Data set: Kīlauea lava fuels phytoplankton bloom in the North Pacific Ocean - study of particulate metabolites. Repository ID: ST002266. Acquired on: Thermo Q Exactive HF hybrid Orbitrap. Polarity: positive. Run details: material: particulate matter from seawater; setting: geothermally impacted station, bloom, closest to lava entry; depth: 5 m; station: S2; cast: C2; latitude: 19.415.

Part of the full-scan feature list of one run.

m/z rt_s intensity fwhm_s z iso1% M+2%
262.2378 470 8.2e4 13 - - -
304.1756 470 7.2e4 3 - - -
156.9907 471 2.0e5 3 - - -
276.0149 471 5.3e4 7 - - -
410.2751 471 5.2e4 3 - - -
552.2657 471 8.6e4 4 - - -
419.2277 471 6.6e4 3 - - -
415.2305 471 5.3e4 3 - - -
95.0497 472 2.9e5 14 1 7 -
436.2546 472 9.4e4 3 1 26 -
441.2098 472 4.1e4 2 - - -
188.5635 472 2.1e5 2 - - -
290.2691 472 5.1e4 11 - - -
168.0162 473 4.9e5 566 - - -
197.0201 473 4.4e4 3 - - -
111.5223 473 4.6e4 2 - - -
102.0410 473 8.3e4 14 - - -
596.2917 473 5.1e4 4 - - -
141.9834 473 4.6e4 4 - - -
156.9906 474 1.9e5 5 - - -
244.2272 474 7.6e4 17 - - -
214.9862 474 4.9e4 24 - - -
601.2466 474 4.0e4 4 - - -
265.1039 474 2.4e5 3 - - -
222.5996 474 6.1e4 5 - - -
188.5634 475 2.0e5 14 - - -
287.0858 475 4.3e4 2 - - -
111.0206 475 4.8e5 13 - - -
197.0196 475 4.3e4 2 - - -
300.2169 476 1.5e5 3 1 15 -
195.1380 476 1.3e5 3 - - -
277.1410 476 4.9e4 2 - - -
391.2933 476 4.0e4 2 - - -
151.1482 476 4.0e4 4 - - -
272.1856 476 3.5e5 3 1 19 -
95.0496 476 2.8e5 11 - - -
463.2175 476 7.0e4 4 - - -
480.2442 476 1.5e5 3 1 31 -
485.1994 476 5.3e4 2 - - -
370.2589 477 1.1e5 4 1 26 -
454.3012 477 1.0e5 2 - - -
348.2017 477 9.8e4 3 - - -
353.1572 477 5.6e4 3 - - -
208.5965 477 5.1e4 4 - - -
317.2112 477 8.9e4 4 - - -
94.5460 477 2.3e5 36 - - -
112.0375 477 4.3e4 4 - - -
141.9832 477 4.1e4 3 - - -
198.1853 478 5.6e5 2 1 13 -
266.1727 478 5.6e5 3 1 13 -
289.2486 478 4.4e5 3 1 15 -
180.1747 478 3.3e5 2 1 11 -
245.1748 478 1.3e5 3 - - -
163.1481 478 1.0e5 3 - - -
209.1536 478 7.5e4 4 - - -
121.1014 478 4.5e4 4 - - -
323.1643 478 4.4e4 3 - - -
138.1278 478 4.2e4 3 - - -
181.1587 478 1.2e5 3 - - -
182.5991 478 7.8e4 2 - - -
227.1642 478 6.7e4 3 - - -
222.6008 478 5.8e4 4 - - -
267.1592 478 5.1e4 3 - - -
200.9912 478 5.1e4 12 - - -
299.2005 478 5.0e4 4 - - -
124.1122 478 4.9e4 2 - - -
208.1696 478 1.0e5 3 - - -
197.0201 478 5.3e4 8 - - -
157.9874 478 4.0e4 234 - - -
102.0418 479 6.0e4 7 - - -
236.0856 479 4.4e4 3 - - -
166.9909 479 6.3e4 331 - - -
325.2486 479 5.3e4 3 - - -
243.1592 479 7.9e4 3 - - -
436.2544 479 6.8e4 2 - - -
401.2170 479 4.7e4 3 - - -
156.9906 480 2.0e5 6 - - -
231.1592 480 1.3e5 3 - - -
351.1592 480 9.2e4 3 - - -
176.0833 480 4.9e4 2 - - -
213.1486 480 4.3e4 4 - - -
196.5965 480 5.7e4 3 - - -
222.5993 481 6.0e4 2 - - -
359.1814 481 9.2e4 5 - - -
358.1749 482 8.9e4 5 - - -
498.3276 482 8.2e4 3 - - -
149.0234 482 4.0e5 84 - - -
102.0917 482 7.0e4 20 - - -
195.1017 482 4.8e4 25 - - -
111.5219 482 4.1e4 5 - - -
140.0150 482 9.1e4 329 - - -
549.2368 483 7.2e4 2 - - -
311.1363 483 7.2e4 3 - - -
566.2633 483 1.3e5 2 1 23 -
361.2221 483 5.9e4 2 - - -
95.0493 483 2.0e5 2 - - -
102.0275 484 8.2e4 3 - - -
396.3223 484 8.1e4 6 - - -
222.6002 484 5.9e4 3 - - -
193.1021 484 6.6e4 3 - - -
122.5569 484 4.0e4 5 - - -
197.0199 484 5.3e4 3 - - -
713.0669 485 4.2e4 18 - - -
95.5460 485 4.0e4 52 - - -
156.9906 485 2.1e5 2 - - -
428.2678 485 1.3e5 3 1 27 42
542.3541 485 8.3e4 2 - - -
111.5220 486 6.3e4 2 - - -
432.2805 486 1.1e5 5 1 25 -
331.1904 487 9.9e4 2 1 26 -
156.9906 487 1.8e5 1 - - -
249.1850 487 6.3e4 3 - - -
222.6005 487 6.0e4 6 - - -
197.0200 487 5.3e4 2 - - -
430.2834 487 3.1e5 5 1 26 -
141.9834 487 5.1e4 3 - - -
267.1955 488 7.6e4 4 - - -
102.0417 488 8.0e4 7 - - -
111.5222 488 5.1e4 2 - - -
214.9861 488 4.7e4 9 - - -
586.3801 489 6.6e4 2 - - -
295.2269 489 6.1e5 6 1 20 -
125.0381 489 1.6e5 9 - - -
197.0201 489 4.9e4 6 - - -
95.0496 490 2.2e5 3 - - -
111.0206 490 5.5e5 10 - - -
156.9907 490 1.9e5 2 - - -
188.5635 491 1.9e5 7 - - -
181.1587 491 4.7e4 4 - - -
199.1693 492 7.5e4 4 - - -
141.9835 492 5.0e4 7 - - -
410.2215 492 4.6e4 7 - - -
111.0206 492 4.5e5 1 - - -
313.2374 492 3.6e5 5 1 23 -
353.2299 492 2.6e5 3 1 20 -
226.1276 492 1.4e5 3 2 27 -
348.2745 492 1.1e5 3 1 31 -
376.3059 492 9.0e4 3 - - -
277.2163 492 6.1e4 6 - - -
185.1171 492 4.9e4 4 - - -
95.0496 492 2.3e5 2 - - -
181.0902 492 1.0e5 17 - - -
111.5220 492 4.1e4 4 - - -
102.0414 493 7.5e4 4 - - -
156.9907 493 2.0e5 5 - - -
226.1994 493 4.4e4 18 - - -
122.5571 493 4.1e4 6 - - -
311.2217 493 4.0e4 8 - - -
95.0496 494 2.3e5 4 - - -
111.0204 494 4.4e5 1 - - -
116.0529 494 1.2e5 24 - - -
297.2425 494 4.8e4 2 - - -
293.2111 495 8.6e4 2 - - -
197.0201 495 5.6e4 4 - - -
102.0273 495 8.1e4 11 - - -
277.1071 495 1.2e5 3 - - -
111.5221 495 6.0e4 7 - - -
184.1329 495 4.4e4 20 - - -
552.2656 496 4.8e5 3 1 27 6
535.2391 496 2.1e5 2 1 25 -
557.2209 496 1.2e5 3 1 31 -
580.2967 496 6.3e4 2 - - -
287.0964 496 6.0e4 2 - - -
223.1625 496 2.1e5 23 - - -
111.5380 496 5.7e4 33 - - -
197.0200 498 5.1e4 4 - - -
111.0206 498 5.2e5 8 - - -
225.1961 498 2.7e5 20 - - -
95.0496 498 2.0e5 2 - - -
188.5634 498 1.8e5 5 - - -
285.1374 498 8.4e4 20 - - -
450.2699 499 4.3e4 3 - - -
125.0381 500 1.5e5 101 - - -
183.1395 500 1.2e5 22 - - -
172.1152 500 4.4e4 17 - - -
274.0896 500 4.0e4 4 - - -
111.0206 500 4.5e5 3 - - -
95.0496 500 2.4e5 4 - - -
102.0412 500 7.4e4 4 - - -
199.9879 502 8.4e5 8 - - -
111.0205 502 5.0e5 1 - - -
183.1357 502 5.4e4 23 - - -
224.1658 502 4.4e4 19 - - -
197.0201 503 5.5e4 3 - - -
102.0415 503 7.3e4 6 - - -
141.9834 503 4.3e4 15 - - -
188.5634 503 2.3e5 7 - - -
156.9906 503 1.9e5 9 - - -
222.5988 503 6.2e4 5 - - -
260.2585 503 4.0e4 5 - - -
158.0029 504 5.1e5 3 - - -
200.9913 504 5.1e4 22 - - -
398.2302 505 6.2e4 3 - - -
94.5460 505 2.0e5 15 - - -
95.0496 505 2.3e5 6 - - -
183.9886 505 5.5e4 35 - - -
156.9906 506 1.7e5 3 - - -
494.2599 506 4.3e4 3 - - -
111.5222 506 4.3e4 9 - - -
158.0029 506 5.1e5 99 - - -
